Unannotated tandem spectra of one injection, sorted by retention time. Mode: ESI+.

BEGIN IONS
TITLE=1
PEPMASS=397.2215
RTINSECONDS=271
67.9877 69
92.9609 65
105.0675 80
119.0955 59
137.0583 57
158.0263 54
171.0018 57
171.1163 56
191.0148 66
195.1033 56
197.1309 59
210.1136 74
220.8611 65
252.8794 65
255.1183 74
256.1353 59
275.7434 69
279.1559 65
280.1631 80
283.9031 66
294.1207 57
311.1744 57
311.8383 56
328.2275 65
329.2026 56
339.1958 83
354.3061 59
397.2171 999
END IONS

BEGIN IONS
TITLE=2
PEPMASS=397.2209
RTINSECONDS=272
107.9676 47
131.0831 49
155.0703 54
173.0900 40
206.1882 55
206.9004 58
225.0748 57
255.1169 35
265.1393 52
269.1450 47
279.1627 158
281.2064 43
291.1478 44
297.1762 38
299.1591 45
302.2030 51
308.1342 42
317.2064 40
319.2301 51
357.1548 45
359.2189 60
363.0767 42
395.2203 47
397.2184 999
END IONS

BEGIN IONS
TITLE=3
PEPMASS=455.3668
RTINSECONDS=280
132.0717 55
138.0878 83
147.1228 65
148.9292 63
185.0655 79
193.0143 54
221.1570 72
222.1820 153
223.1815 99
241.0113 67
245.0945 53
251.8772 54
255.7486 70
256.1662 999
256.9722 53
257.1657 145
258.1882 78
263.3280 78
267.1657 63
274.1759 53
322.0102 88
358.0924 51
365.8813 59
377.2635 57
392.8529 59
411.9753 53
440.4033 63
453.2213 54
END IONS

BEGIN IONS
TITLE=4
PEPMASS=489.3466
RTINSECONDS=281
125.0520 42
198.1913 49
198.9542 43
201.8391 43
226.8611 48
229.2505 45
251.1290 51
252.0065 49
256.1693 999
257.1716 318
274.1790 108
275.1884 44
289.0603 47
317.1713 50
336.2130 44
407.4993 45
440.1066 40
END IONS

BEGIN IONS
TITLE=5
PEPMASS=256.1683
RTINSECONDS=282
97.9933 53
135.1195 45
137.1351 60
141.0501 44
180.0769 59
181.1254 68
184.2377 55
187.0714 66
195.0961 58
195.1369 57
196.9379 54
200.8759 43
209.1624 54
222.0989 64
230.0344 61
246.1328 48
256.1657 999
END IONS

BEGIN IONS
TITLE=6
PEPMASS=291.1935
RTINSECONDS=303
101.0008 71
109.1059 119
111.0835 71
121.1019 72
129.0697 71
137.0954 67
141.0950 67
145.1162 75
149.0966 72
159.1213 143
167.0711 75
175.1515 72
177.0266 100
177.0928 71
189.1104 72
197.1251 66
199.1501 71
202.1303 80
205.1008 66
219.1693 98
231.9007 72
250.9995 87
257.9810 77
260.9078 66
271.2013 71
273.2207 79
275.1990 75
291.1930 999
END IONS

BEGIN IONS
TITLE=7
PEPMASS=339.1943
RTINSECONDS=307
105.0714 78
162.0570 65
167.0712 67
169.0346 85
201.0340 76
212.2044 72
241.0883 87
246.1205 76
251.8990 69
273.1451 82
273.1780 78
313.6754 84
324.1992 65
325.1750 61
337.0980 110
337.1717 171
337.2098 80
339.1928 999
END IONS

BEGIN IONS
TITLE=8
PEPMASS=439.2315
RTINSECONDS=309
101.9532 43
109.0810 56
156.1205 49
158.9608 35
195.0712 40
195.1185 40
211.0724 47
220.0572 40
222.1554 41
237.0848 32
248.1605 33
257.0167 36
258.9731 32
271.9394 33
307.1395 39
311.1462 74
313.1716 36
331.3516 39
337.0857 36
338.1828 35
340.1914 43
346.2715 34
368.0274 33
379.2295 36
380.0283 33
391.1543 34
403.2637 36
439.2300 999
END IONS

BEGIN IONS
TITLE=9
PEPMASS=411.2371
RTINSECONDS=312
122.0940 95
140.0804 92
141.8716 95
143.0879 76
155.0679 80
162.9374 86
172.9539 74
173.0965 78
185.0491 71
229.0774 83
234.8560 73
246.8329 95
247.1337 83
249.0956 90
279.1566 195
286.8920 71
310.2972 71
313.1927 78
313.2420 86
331.1863 83
333.2015 187
350.1711 71
351.1363 116
353.1269 73
371.1657 100
408.2066 73
409.2337 83
411.2346 999
END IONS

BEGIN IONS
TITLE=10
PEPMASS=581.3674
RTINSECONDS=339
107.0432 64
128.9545 59
142.9342 73
189.0393 76
199.1113 72
200.1011 56
201.0764 59
215.1135 89
236.9714 64
243.9459 70
275.1586 57
276.1631 59
309.1903 59
317.2172 75
325.2106 69
331.1022 49
331.1898 78
379.7141 100
382.6555 83
398.2238 61
446.3158 96
469.2445 61
535.8549 67
542.2778 73
561.0804 49
578.2554 38
578.4124 59
581.3643 999
END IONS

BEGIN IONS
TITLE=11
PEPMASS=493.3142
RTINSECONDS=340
72.9132 52
137.0930 67
140.0708 75
155.0646 63
156.0756 75
183.0968 53
203.9508 53
226.9537 70
232.0885 62
233.0293 57
242.2824 53
259.1178 115
287.1310 60
290.1606 55
300.9378 60
301.1485 53
301.1796 52
359.1093 67
381.1616 57
386.8752 51
389.3571 52
404.9235 59
423.2523 63
427.2250 51
433.6789 56
451.4215 60
479.2165 59
493.3141 999
END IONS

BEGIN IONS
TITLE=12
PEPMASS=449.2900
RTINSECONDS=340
51.9170 59
112.0525 62
127.0331 107
143.0901 54
172.0650 49
173.0820 62
177.1272 56
182.0613 62
188.0635 75
195.1127 59
215.1128 71
218.0686 51
248.1852 54
249.1205 73
284.1508 59
285.1313 55
296.0929 62
332.0145 66
337.1656 62
339.1823 51
348.7494 80
359.2338 54
365.1310 66
381.2082 52
387.0866 68
402.1649 66
431.2039 56
449.2862 999
END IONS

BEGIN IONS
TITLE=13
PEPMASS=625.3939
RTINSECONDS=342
120.0769 64
158.9606 115
185.1112 49
229.1177 50
242.2887 112
244.1199 61
294.9366 53
309.1481 76
315.1786 49
317.2074 111
318.2058 54
327.2306 62
329.6761 50
331.1738 59
349.1920 71
355.1903 53
375.2015 57
375.8301 66
379.9388 71
406.8925 50
409.2404 62
449.8290 55
460.2813 67
503.2151 62
513.7749 63
616.7247 54
622.4613 55
625.3917 999
END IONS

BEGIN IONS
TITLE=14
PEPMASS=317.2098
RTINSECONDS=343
91.0975 49
117.8780 59
121.0626 59
131.0853 61
139.1234 59
158.1102 54
171.0824 50
183.9300 53
199.1479 59
208.9871 54
225.1019 61
242.2834 55
249.1460 55
253.1579 53
270.1963 55
271.1032 54
277.2226 49
301.2112 86
311.0586 57
315.1824 140
317.2085 999
END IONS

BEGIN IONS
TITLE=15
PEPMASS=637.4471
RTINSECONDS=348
158.9683 68
193.1137 71
201.9438 79
226.9570 78
257.7735 66
314.2574 86
315.1824 73
317.2088 999
318.2160 164
319.2146 117
334.2635 69
335.0463 69
335.1884 124
339.2084 84
340.2098 66
341.2108 125
343.2233 636
344.2219 170
360.2308 96
361.2385 215
398.0730 71
400.0211 84
408.1746 69
463.8283 74
499.1521 74
569.1118 68
600.4205 76
608.7690 91
END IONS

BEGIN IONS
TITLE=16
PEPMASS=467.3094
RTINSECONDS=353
56.9344 57
122.1446 67
166.9863 51
197.1336 57
204.0989 51
222.0278 61
239.1362 62
241.1687 49
244.1543 57
245.1475 999
246.1511 165
247.1599 51
249.1333 58
257.1410 49
269.1503 53
276.1896 50
295.2127 53
313.2173 58
329.7486 57
355.1268 53
389.2043 58
399.9652 55
401.2311 63
424.9455 54
443.3188 72
443.3470 54
445.3199 62
467.3081 543
END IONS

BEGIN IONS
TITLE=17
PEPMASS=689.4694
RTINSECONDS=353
164.9454 40
187.0933 50
197.0246 45
202.9972 64
220.1723 45
243.1198 57
245.1490 999
246.1541 152
265.1265 51
267.1069 42
273.0958 55
279.0846 42
289.1346 47
329.1995 52
339.1863 47
349.1864 41
365.2797 40
371.1646 51
463.1682 50
465.3080 41
467.3044 112
491.2554 57
493.2822 46
515.0527 47
525.3065 52
553.1910 57
641.2314 48
689.4680 562
END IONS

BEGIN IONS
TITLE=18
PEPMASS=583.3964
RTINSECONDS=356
233.0780 109
242.2825 98
245.1449 194
247.8657 96
252.9803 90
269.2481 111
290.7679 87
295.2273 218
296.2317 132
310.1778 98
313.2136 94
327.9474 85
335.2135 83
339.1944 90
346.6528 85
353.1827 85
358.9926 92
361.2362 999
362.2309 211
363.2208 87
363.2486 239
364.2494 154
383.2198 98
401.2357 100
433.3020 111
445.2566 130
490.3159 94
581.3635 269
END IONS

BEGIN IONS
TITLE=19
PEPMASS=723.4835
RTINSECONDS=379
325.2135 264
326.2203 74
359.2142 135
361.2347 999
362.2379 210
383.2142 76
385.2326 206
386.2383 51
END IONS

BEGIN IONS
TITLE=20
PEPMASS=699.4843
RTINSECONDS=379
133.0616 40
215.1311 42
325.2151 96
337.1076 59
359.2200 101
361.2331 999
362.2356 269
363.2470 122
385.2334 76
399.0464 42
END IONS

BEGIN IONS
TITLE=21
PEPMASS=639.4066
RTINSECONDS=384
171.8749 66
199.1004 57
215.0905 54
243.1357 58
257.1448 61
279.0850 57
282.9083 63
297.2317 66
301.1725 67
307.2516 84
315.1793 60
319.2083 54
333.1695 54
338.2418 69
344.2233 54
361.2414 147
363.2171 52
367.2495 69
391.1745 70
397.8353 55
425.8574 54
443.1728 58
516.8979 70
531.3503 64
558.6351 52
568.7564 55
607.3563 76
639.4074 999
END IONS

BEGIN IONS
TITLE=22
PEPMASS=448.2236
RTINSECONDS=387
107.9778 63
135.0083 64
146.1199 79
157.0766 76
161.0273 55
167.0118 69
167.9958 54
173.1238 66
180.1382 76
243.8958 69
245.0690 57
279.0509 60
311.1597 58
315.1924 58
316.0941 85
321.1350 60
326.8632 63
341.2341 85
349.2400 57
359.1732 57
361.2243 55
366.1393 73
370.8652 67
428.3445 58
446.1722 63
446.3488 60
446.5338 69
448.2224 999
END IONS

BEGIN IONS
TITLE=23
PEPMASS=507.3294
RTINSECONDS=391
76.0721 53
138.1018 56
144.0872 65
171.0564 138
183.0969 59
195.1408 54
211.0956 56
212.1031 50
215.0873 72
223.1563 59
223.9061 50
227.1280 57
231.1015 57
243.1479 53
287.1506 51
309.1450 46
323.1968 80
326.9471 48
336.1693 48
361.2439 56
383.2750 54
404.7921 51
409.6758 48
412.0963 49
459.2107 51
498.8943 50
505.3432 51
507.3293 999
END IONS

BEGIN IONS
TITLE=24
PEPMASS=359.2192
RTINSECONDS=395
105.0735 68
117.0669 66
133.1004 73
135.1266 78
153.0469 71
173.0116 65
174.9358 78
188.0784 76
192.0752 69
194.8879 65
202.1617 79
205.1039 69
215.1341 71
220.1341 71
239.1329 65
243.0831 73
271.1229 71
278.3305 73
280.1097 81
297.1422 68
319.2316 79
320.1272 79
321.1250 84
333.1547 74
343.2083 81
357.1702 101
357.2025 137
359.2179 999
END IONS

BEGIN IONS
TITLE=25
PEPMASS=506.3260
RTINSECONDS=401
147.1204 15
235.1522 17
238.1096 16
243.1200 20
246.1832 17
253.1525 25
277.1999 18
280.1565 16
293.1284 17
293.7488 18
303.2006 17
322.2138 20
352.0844 17
354.2462 16
367.2314 18
382.2316 16
386.0699 16
409.2812 17
413.3054 19
414.6862 17
422.2260 19
461.3372 21
465.3218 16
469.7020 18
480.8701 17
488.3241 25
496.7764 17
506.3252 999
END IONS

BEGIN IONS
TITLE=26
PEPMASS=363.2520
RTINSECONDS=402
53.9734 45
87.9975 48
131.0831 103
133.0845 43
134.1105 45
141.9332 45
151.0716 47
159.9811 51
171.1190 50
187.9845 45
189.0147 45
189.1597 56
201.1695 42
213.8747 43
224.0668 63
227.2028 47
245.1909 47
250.1776 43
281.2000 43
283.1053 44
293.0395 53
295.2296 87
309.0888 45
315.1960 42
343.1674 42
361.2356 188
361.2891 48
363.2480 999
END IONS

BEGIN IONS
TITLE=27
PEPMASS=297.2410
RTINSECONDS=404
83.9944 76
122.0981 71
123.0345 85
133.1072 69
137.1348 71
149.1231 69
151.1449 78
154.0704 85
155.0859 78
160.0890 72
161.1278 71
164.9323 78
165.1302 74
191.1676 85
211.1469 69
217.1901 114
218.1977 81
234.1758 86
235.9028 79
243.1813 98
251.2311 81
253.1984 71
271.1622 86
279.2306 207
281.1859 85
281.2531 71
295.2279 83
297.2390 999
END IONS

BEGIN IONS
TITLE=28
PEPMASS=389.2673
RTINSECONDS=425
73.0900 83
85.1164 85
154.0484 76
164.1080 78
177.0822 99
178.0874 75
179.0688 82
215.1397 63
239.1792 90
245.1316 65
283.8793 63
304.2269 66
305.2692 88
309.2062 78
313.2151 90
321.1794 80
321.2263 131
328.8563 87
329.1704 68
332.3048 75
336.6873 88
347.2274 75
352.2184 71
374.7848 68
376.2431 92
386.3549 83
387.2451 194
389.2661 999
END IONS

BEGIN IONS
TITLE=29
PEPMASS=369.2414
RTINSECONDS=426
57.9269 81
95.0896 72
117.0519 67
119.0217 61
125.0921 75
134.1544 72
135.0436 70
146.0987 81
165.0632 69
166.0696 65
169.0115 72
179.1943 61
187.1099 64
189.1682 75
244.0146 64
274.1298 72
275.1882 69
305.2453 72
309.2187 65
324.3215 64
325.3315 67
329.2468 62
330.9825 70
331.2613 89
350.2645 83
350.3502 73
367.2594 160
369.2400 999
END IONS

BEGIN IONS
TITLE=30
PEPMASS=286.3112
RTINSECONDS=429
84.0987 88
139.1445 63
185.1331 75
193.1940 106
209.1892 110
227.1880 83
265.1533 67
269.1015 70
271.8542 62
281.0632 70
284.2940 49
284.3295 312
286.3109 999
END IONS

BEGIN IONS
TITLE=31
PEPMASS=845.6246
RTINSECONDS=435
273.1794 999
274.1848 153
345.2390 737
346.2411 155
347.2518 41
523.3698 735
524.3705 297
525.3766 67
773.5749 60
774.5670 50
END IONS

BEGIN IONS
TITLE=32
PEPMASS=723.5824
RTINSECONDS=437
100.9388 57
215.1426 63
250.7851 50
251.1847 83
253.1450 60
259.1683 64
267.1637 871
268.1662 264
273.1773 193
280.7026 60
285.1732 999
286.1743 168
287.1692 53
303.1852 655
304.1863 141
305.1680 54
337.2389 54
495.3694 874
496.3763 295
497.3319 56
497.3825 85
513.3788 345
514.3864 119
515.4082 76
603.3984 56
707.9811 57
720.7635 53
723.5809 130
END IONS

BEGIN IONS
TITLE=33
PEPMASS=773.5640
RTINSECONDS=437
273.1803 999
274.1841 233
773.5599 650
END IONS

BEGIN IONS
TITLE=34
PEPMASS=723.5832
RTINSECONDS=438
94.9207 49
108.0794 42
156.8550 44
192.8869 47
267.1637 705
268.1642 305
273.1789 132
274.1896 43
285.1740 488
286.1748 52
303.1842 414
304.1866 73
321.1930 70
345.2427 61
403.1954 47
438.2546 41
495.3733 999
496.3736 237
497.3674 85
513.3779 226
514.3815 81
536.3527 41
643.3499 42
653.3328 161
681.3775 55
685.4252 51
723.5745 96
END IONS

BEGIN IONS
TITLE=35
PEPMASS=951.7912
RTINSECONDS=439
159.8177 47
218.9104 49
266.9218 49
267.1642 999
268.1672 287
269.1643 64
271.1852 61
285.1731 980
286.1790 264
287.1762 92
303.1837 617
304.1812 65
321.1945 79
493.3445 62
495.3709 945
496.3789 385
497.3650 93
498.3755 53
513.3804 267
514.3843 207
516.3722 48
517.3756 46
523.3670 55
723.5795 950
724.5820 523
725.5916 75
741.5975 100
742.5873 55
END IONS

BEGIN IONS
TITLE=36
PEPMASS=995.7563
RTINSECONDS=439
273.1782 380
285.1764 62
495.3752 45
523.3642 49
723.5714 48
724.5812 41
767.5428 999
768.5449 479
769.5537 132
771.5191 54
END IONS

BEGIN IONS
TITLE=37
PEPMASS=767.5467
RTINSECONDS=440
194.0608 45
253.7568 42
263.8353 44
267.1633 966
268.1656 224
269.1730 62
273.1786 299
285.1731 832
286.1769 244
287.1859 136
289.1603 48
303.1839 304
304.1881 110
305.1779 42
313.1330 42
321.1934 60
495.3708 999
496.3750 428
497.3749 84
513.3820 420
514.3855 158
515.3925 48
723.5787 262
724.5790 131
725.5982 53
727.6038 64
742.5918 64
767.5436 128
END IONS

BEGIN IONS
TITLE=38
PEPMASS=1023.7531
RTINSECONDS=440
273.1808 999
274.1826 173
523.3716 297
524.3758 116
768.5543 55
773.5646 144
774.5651 75
1023.7479 173
END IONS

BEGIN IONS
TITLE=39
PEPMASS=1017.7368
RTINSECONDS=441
107.9636 40
142.9405 41
171.0643 53
244.9980 50
273.1816 999
274.1364 46
274.1805 123
291.1978 43
323.8485 41
336.3008 54
341.1982 40
371.1613 63
517.3612 56
523.3701 213
577.3710 41
591.3264 49
767.5435 397
768.5475 219
771.5499 41
773.5595 202
774.5599 44
785.5203 100
786.5222 81
787.5141 158
788.4729 42
789.5347 97
790.4858 52
1017.7361 510
END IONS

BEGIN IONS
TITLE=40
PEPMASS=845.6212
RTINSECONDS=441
109.0603 58
203.9484 54
249.9730 51
273.1803 999
274.1837 297
286.7270 43
313.2810 42
325.9543 42
345.2404 742
346.2434 132
365.1355 52
437.2452 51
495.2738 46
503.2828 50
523.3040 78
523.3711 635
524.1381 53
524.3792 347
591.3586 59
592.3746 46
603.3211 43
727.4644 43
761.5503 52
762.5103 61
773.5700 61
774.5660 66
842.5535 58
842.6823 43
END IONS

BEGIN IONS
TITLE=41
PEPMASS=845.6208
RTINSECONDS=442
104.0986 45
139.9062 45
154.1178 43
179.0264 56
273.1798 999
274.1844 255
275.1949 77
345.2408 706
346.2456 186
359.9703 43
379.2257 51
417.4303 48
469.3654 56
477.1370 49
480.4161 44
523.2971 63
523.3694 674
524.3721 294
591.3532 91
592.3509 74
621.3472 55
622.3975 44
623.3512 48
773.5549 149
775.5720 48
807.9778 48
841.5645 53
843.4407 53
END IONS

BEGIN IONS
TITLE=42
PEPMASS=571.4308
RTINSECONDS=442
78.9951 93
120.9948 77
123.0437 82
142.9426 82
147.0793 93
164.9481 102
168.1019 79
171.0460 81
175.8741 109
212.1436 103
224.9825 100
266.1419 84
270.3159 81
273.1795 999
274.1814 223
291.2028 82
321.2416 704
322.1458 138
322.1743 77
322.2391 230
323.1962 84
323.2575 226
349.1589 77
437.2412 100
514.4028 103
533.3298 117
568.2861 82
569.3672 100
END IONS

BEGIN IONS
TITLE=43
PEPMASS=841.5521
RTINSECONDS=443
149.1016 55
160.1222 55
160.8584 54
184.9192 59
231.0288 70
250.9241 55
273.1802 999
274.1833 214
295.1626 56
341.1642 59
345.2402 382
355.2207 76
365.2190 52
367.2415 63
389.2752 95
390.2654 57
441.2848 55
450.2179 64
517.2414 58
519.2349 63
523.1560 63
523.3683 458
524.3689 100
591.2922 84
591.3578 118
773.5544 155
775.6048 90
841.5434 234
END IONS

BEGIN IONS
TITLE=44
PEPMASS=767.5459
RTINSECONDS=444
104.8900 44
142.9428 73
267.1637 999
268.1633 122
270.1579 46
271.1513 48
273.1805 197
285.1743 917
286.1780 199
303.1845 541
304.1846 129
321.1931 47
323.2028 52
345.2303 45
443.2359 49
495.3724 701
496.3761 321
497.3760 70
500.3747 68
513.3821 228
514.3848 146
515.3991 80
517.3676 58
723.5858 246
724.5857 113
725.5890 66
741.6380 44
767.5547 77
END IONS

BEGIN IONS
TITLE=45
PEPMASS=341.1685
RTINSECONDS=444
121.1021 55
179.9597 47
182.0966 43
203.1761 42
244.7738 47
245.2754 41
273.1804 999
274.1835 169
275.1760 70
293.2341 40
305.2487 45
326.1304 45
END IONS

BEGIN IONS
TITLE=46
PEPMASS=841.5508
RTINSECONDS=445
111.0774 63
142.9381 63
173.1452 73
272.7575 57
273.1257 56
273.1815 999
274.1873 296
291.9983 59
297.1733 67
299.1252 57
345.2390 438
346.2441 135
373.1579 57
389.2676 83
424.9788 56
523.3714 379
524.3749 88
544.3521 56
567.4754 60
578.8344 58
591.3545 117
592.3510 70
613.4582 56
615.3229 59
615.3624 58
773.5750 255
774.5607 105
841.5583 209
END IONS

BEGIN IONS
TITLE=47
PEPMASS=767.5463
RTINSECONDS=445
267.1637 999
268.1656 136
269.1673 69
271.1566 41
273.1805 129
285.1743 755
286.1721 111
287.1734 56
303.1842 325
304.1893 81
323.2010 53
443.2362 47
495.3714 598
496.3778 230
497.3742 53
499.3593 67
513.3836 176
514.3842 111
515.3851 40
723.5841 141
724.5892 70
END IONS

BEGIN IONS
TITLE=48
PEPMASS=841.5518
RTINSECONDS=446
147.0720 50
149.1016 57
236.9960 53
240.9247 52
273.1321 47
273.1796 999
273.2670 44
274.1835 177
275.1677 45
318.3527 50
319.0633 48
341.1678 69
345.2390 260
409.1361 44
449.9350 52
450.3192 45
468.7533 51
492.2883 55
523.3712 447
524.3719 216
591.3541 150
592.3441 89
615.4706 47
762.4330 46
773.5645 238
774.5655 99
775.5736 56
841.5515 170
END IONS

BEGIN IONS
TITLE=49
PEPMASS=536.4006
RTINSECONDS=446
86.9515 87
95.0856 90
131.8933 85
134.1128 90
149.0627 93
151.1133 82
252.0982 102
267.1630 999
268.1675 250
283.1959 93
285.1731 777
286.1770 158
286.3244 98
286.9864 83
287.1909 85
287.7827 85
303.1840 420
304.1888 117
311.1977 163
325.1425 108
392.0327 103
412.2377 80
471.1182 93
495.3721 825
496.3777 610
497.3744 120
513.3841 335
515.4180 93
END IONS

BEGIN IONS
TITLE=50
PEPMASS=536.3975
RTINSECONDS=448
101.0088 61
105.8582 65
158.9856 70
193.2019 81
226.9537 68
267.1621 999
268.1645 147
285.1077 61
285.1727 985
286.1740 158
287.1667 58
289.1546 104
303.1822 260
304.1810 68
309.2564 70
311.1937 85
323.1999 68
399.1293 58
429.5070 62
436.3271 67
468.3304 59
479.3903 96
495.3737 668
496.3727 273
497.3715 87
513.3830 374
514.3873 204
531.3829 82
END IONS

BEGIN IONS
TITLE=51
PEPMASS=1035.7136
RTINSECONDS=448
66.0762 70
205.1833 60
225.1643 74
273.0889 60
273.1805 999
274.1821 146
327.2124 57
341.1718 54
346.1747 58
363.0195 57
416.1335 56
478.5283 57
517.3582 57
549.0181 69
653.3442 91
711.1191 71
721.3146 82
740.2620 57
782.5468 64
783.5216 213
784.5229 116
785.5168 97
786.5316 74
787.5177 83
788.5291 61
1033.5078 71
1033.7034 161
1035.7065 204
END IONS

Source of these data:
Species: Cyanobacteria
Acquired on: maXis
Sample: method: maXis instrument
Data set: Cyanobacterial collection Plate31
